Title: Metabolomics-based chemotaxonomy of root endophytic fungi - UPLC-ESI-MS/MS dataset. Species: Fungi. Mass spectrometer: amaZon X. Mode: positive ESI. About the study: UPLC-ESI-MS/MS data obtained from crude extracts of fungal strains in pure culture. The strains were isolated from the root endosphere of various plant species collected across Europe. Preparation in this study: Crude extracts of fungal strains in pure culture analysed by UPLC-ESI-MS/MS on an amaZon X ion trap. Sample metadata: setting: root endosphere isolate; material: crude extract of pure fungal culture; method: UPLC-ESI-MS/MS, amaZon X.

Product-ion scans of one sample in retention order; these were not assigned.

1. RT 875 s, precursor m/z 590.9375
strong (>30%): 312.320 338.332 572.485 589.348
medium (5-30%): 197.103 294.302 295.361 296.292 310.379 313.369 335.186 339.346 352.398 369.126 387.201 395.309 423.482 557.416 571.339 573.319 573.599 573.907 574.398
weak (<5%): 223.928 311.303 319.171 422.210 477.309

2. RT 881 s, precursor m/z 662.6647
strong (>30%): 336.176 449.242 549.246 550.244
medium (5-30%): 218.134 337.165 354.161 450.182 551.223

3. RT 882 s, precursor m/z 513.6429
strong (>30%): 173.052 256.313 272.196 283.143 325.296 327.075 339.397 370.023 371.116 412.358 449.209 471.272 477.377 480.372 482.315 494.437 495.361 496.432 497.226
medium (5-30%): 322.397 328.053 373.147 376.332 391.428 426.000 433.811 439.149 454.866 460.402 468.904 469.367 479.254 494.219 496.184 497.498 498.087

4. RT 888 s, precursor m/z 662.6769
strong (>30%): 336.138 549.245 550.215
medium (5-30%): 218.129 337.125 354.197 449.232 450.198 551.295

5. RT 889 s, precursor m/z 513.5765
strong (>30%): 256.319 327.129 471.256 495.337 496.404
medium (5-30%): 187.014 228.122 243.176 258.278 283.265 301.055 311.358 315.184 340.215 368.292 372.257 374.103 395.438 398.254 413.199 429.460 435.325 440.449 441.322 444.651 455.209 467.379 469.295 472.222 473.181 482.287 485.959 491.143 494.306 497.377 504.836

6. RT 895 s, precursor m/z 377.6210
strong (>30%): 157.088 159.142 171.090 197.134
medium (5-30%): 129.073 131.085 142.083 143.085 158.052 160.093 172.121 173.112 185.119 198.102 199.145 209.085 211.119 237.127 251.191 253.158 254.096 279.260 293.222
weak (<5%): 135.107 149.051 183.055 186.181 223.066 225.056

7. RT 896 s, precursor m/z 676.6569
strong (>30%): 336.154 350.158 549.235 563.237 564.239
medium (5-30%): 218.111 337.151 351.132 354.164 449.219 463.198 464.250 550.206 565.295
weak (<5%): 368.192

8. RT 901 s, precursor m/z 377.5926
strong (>30%): 157.100 159.135 171.122 251.166 253.154 293.169 307.179
medium (5-30%): 110.122 142.124 145.133 155.097 169.114 172.142 183.120 185.122 195.113 197.138 199.145 209.101 211.143 213.145 223.119 224.145 237.166 249.118 250.139 252.181 254.174 265.150 269.255 279.122 283.218 291.193 294.130 297.229 335.260

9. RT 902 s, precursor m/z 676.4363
strong (>30%): 336.177 350.170 549.226 563.235
medium (5-30%): 218.083 232.107 285.075 337.209 351.159 354.180 389.148 390.184 419.131 420.154 449.205 463.277 464.209 541.310 542.290 550.240 551.289 564.241 565.355 657.310 673.393
weak (<5%): 236.144

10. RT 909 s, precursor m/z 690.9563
strong (>30%): 336.115 350.155 563.271 564.275 577.262
medium (5-30%): 218.127 232.116 337.127 351.125 352.213 354.247 368.207 463.242 464.270 477.195 565.326 571.410 578.241 579.310 688.375
weak (<5%): 233.163

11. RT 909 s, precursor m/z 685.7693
strong (>30%): 640.241 680.372
medium (5-30%): 196.087 641.272 642.201 668.327 669.248 678.228 679.294 679.893 680.644 680.875 681.163 681.404 682.652 683.452
weak (<5%): 667.435 682.271

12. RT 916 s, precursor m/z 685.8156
strong (>30%): 640.315 641.281 680.386
medium (5-30%): 196.066 277.178 427.210 448.896 454.303 496.209 515.339 527.179 554.367 560.272 587.334 620.210 641.898 642.399 652.897 659.522 666.459 668.191 668.323 669.304 681.366 683.306 684.086
weak (<5%): 211.115 667.427

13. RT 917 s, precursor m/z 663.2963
strong (>30%): 551.278 607.311 608.253
medium (5-30%): 336.140 449.261 495.258 549.289 550.271 552.278
weak (<5%): 496.269

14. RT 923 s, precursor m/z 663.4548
strong (>30%): 551.306 607.328 608.281
medium (5-30%): 336.181 495.254 549.270 550.271 552.236
weak (<5%): 496.221

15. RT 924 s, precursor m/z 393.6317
strong (>30%): 268.157 269.155
medium (5-30%): 199.073 211.141 227.178 251.124 267.164 335.222 375.271
weak (<5%): 171.171 249.121 253.214 270.129 297.249 309.174 323.148

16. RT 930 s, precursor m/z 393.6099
strong (>30%): 268.166 269.173
medium (5-30%): 199.079 211.128 251.215 267.155 296.227 297.243 309.159 335.216 375.257
weak (<5%): 213.177 279.159 305.240 337.147

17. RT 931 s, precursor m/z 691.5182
strong (>30%): 350.192 463.249 563.248 564.254 577.261 578.334
medium (5-30%): 218.210 232.134 336.132 337.201 351.206 368.223 464.226 465.303 477.281 478.242 565.257 579.192 689.448
weak (<5%): 250.086 369.069 688.211

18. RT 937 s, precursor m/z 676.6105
strong (>30%): 336.148 350.146 549.256 563.266 564.229
medium (5-30%): 218.134 232.135 337.147 351.124 449.210 463.256 464.238 550.238 565.291
weak (<5%): 354.147 368.195

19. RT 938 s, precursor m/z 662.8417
strong (>30%): 336.161 549.254 550.217 607.289
medium (5-30%): 218.109 337.172 354.211 449.232 450.258 495.182 551.248 552.300 608.337

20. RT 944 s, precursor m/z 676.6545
strong (>30%): 336.129 549.223 563.260 564.255
medium (5-30%): 218.097 337.147 350.146 351.124 354.198 368.158 449.244 463.199 550.252 565.211
weak (<5%): 464.279

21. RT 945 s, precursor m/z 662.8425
strong (>30%): 336.167 549.251 550.253 551.234 607.291
medium (5-30%): 337.159 354.165 449.229 450.186 495.253 552.265 608.248
weak (<5%): 218.117 496.244

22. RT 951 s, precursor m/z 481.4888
strong (>30%): 355.188
medium (5-30%): 325.167 356.155 462.446 463.373 464.366

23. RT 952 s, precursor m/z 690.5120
strong (>30%): 336.174 350.164 563.255 564.235 577.268
medium (5-30%): 232.113 337.216 351.195 354.132 368.206 463.232 477.242 551.451 565.271 578.282 579.307 646.385
weak (<5%): 313.312 352.146 464.187

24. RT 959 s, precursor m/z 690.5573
strong (>30%): 336.148 350.153 563.251 564.256 577.276
medium (5-30%): 218.104 232.168 233.072 337.103 351.180 352.164 354.143 368.202 463.211 464.221 477.226 565.212 578.298 579.274 688.417
weak (<5%): 478.234

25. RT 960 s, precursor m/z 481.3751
strong (>30%): 355.173 462.382 463.356
medium (5-30%): 265.261 283.156 324.314 325.210 356.171 404.409 422.323 424.371 436.350 439.164 440.204 448.307 453.174 461.297 464.372 465.219
weak (<5%): 184.123 420.505 423.435 437.463 449.190 450.365 452.314

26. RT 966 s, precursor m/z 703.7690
strong (>30%): 350.140 577.248 578.274
medium (5-30%): 232.132 250.084 285.077 351.181 368.193 389.156 390.114 419.194 451.260 477.201 569.255 570.346 591.315 627.616 656.362 657.288 685.394 701.339
weak (<5%): 447.166 487.241 522.327 616.618 690.617 698.116

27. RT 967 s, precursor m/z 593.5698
strong (>30%): 574.400 575.407 576.533 577.327
medium (5-30%): 285.022 303.103 310.236 316.991 324.223 325.357 327.254 339.140 350.210 366.181 370.241 392.189 393.239 410.356 420.259 422.496 424.248 437.194 438.380 449.269 450.424 505.413 509.219 523.200 536.241 556.321 558.359 564.255 573.706 585.303 589.306 591.356

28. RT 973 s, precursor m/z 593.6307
strong (>30%): 437.241 574.369 576.481 577.480
medium (5-30%): 194.999 276.232 335.147 336.369 338.181 339.319 354.260 364.366 366.384 387.189 392.148 397.287 413.178 421.305 422.374 432.003 438.022 449.327 463.230 465.139 467.268 469.276 496.711 504.773 509.061 523.262 530.424 548.284 549.341 561.244 562.226 575.187

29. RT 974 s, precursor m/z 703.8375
strong (>30%): 350.172 577.273
medium (5-30%): 232.122 351.137 368.213 477.246 478.283 578.276 656.322 701.428
weak (<5%): 250.197 579.217

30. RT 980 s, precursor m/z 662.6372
strong (>30%): 336.152 449.223 549.235 550.214
medium (5-30%): 218.090 337.158 354.182 450.197 551.242
weak (<5%): 338.131

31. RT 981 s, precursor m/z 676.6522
strong (>30%): 336.167 350.191 549.227 563.253 564.262
medium (5-30%): 218.083 337.166 351.191 354.186 449.214 463.240 464.235 550.213 565.254
weak (<5%): 232.153 368.184 450.204

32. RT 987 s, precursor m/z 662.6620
strong (>30%): 336.143 449.242 549.233 550.208
medium (5-30%): 218.099 337.143 354.177 450.205 551.205

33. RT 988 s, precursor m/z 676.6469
strong (>30%): 336.188 549.269 563.272
medium (5-30%): 218.169 337.147 350.183 351.202 354.152 449.208 463.223 464.249 550.249 564.249 565.257
weak (<5%): 368.153

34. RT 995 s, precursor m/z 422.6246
strong (>30%): 336.285 337.229
medium (5-30%): 134.102 135.144 148.114 296.232 322.278 338.242 350.304 351.260

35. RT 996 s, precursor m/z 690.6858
strong (>30%): 350.159 563.262 564.233 577.258
medium (5-30%): 232.079 336.145 337.153 351.161 368.172 463.236 464.228 477.246 565.222 578.265 579.275

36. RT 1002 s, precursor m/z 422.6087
strong (>30%): 336.269 337.234
medium (5-30%): 134.117 148.142 322.198 338.213 350.325 351.251
weak (<5%): 162.139

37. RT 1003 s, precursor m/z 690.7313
strong (>30%): 350.160 463.225 563.244 564.262 577.248
medium (5-30%): 232.087 336.125 337.140 351.138 368.200 464.205 477.232 478.264 565.272 578.246 579.235 687.645
weak (<5%): 352.188

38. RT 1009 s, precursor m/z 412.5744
strong (>30%): 308.299
medium (5-30%): 126.120 162.025 190.089 267.188 280.239 281.238 283.145 284.149 296.181 306.356 307.236 309.320 322.277 324.319 336.384 348.358 349.332 354.330 355.284 364.327 366.334 394.315 395.337 396.455
weak (<5%): 238.182 290.110 310.317 337.384 365.197

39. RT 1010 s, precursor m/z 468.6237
strong (>30%): 308.346 366.353 380.326
medium (5-30%): 309.348 324.350 336.313 338.316 350.326 352.349 354.335 355.315 364.418 367.304 368.347 381.345 382.393 410.372 411.313 422.365 423.366 426.355 438.411 439.376
weak (<5%): 394.401 427.311 440.389

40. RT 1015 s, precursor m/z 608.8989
strong (>30%): 324.311 368.306 438.411 450.439 496.424 522.402 590.515
medium (5-30%): 175.087 196.147 294.072 303.084 325.146 350.181 351.178 352.214 354.416 355.143 379.331 382.347 392.195 404.241 406.180 408.309 420.368 423.366 466.214 466.404 468.336 478.445 488.304 544.490 552.272 578.399 591.454 592.518 599.647
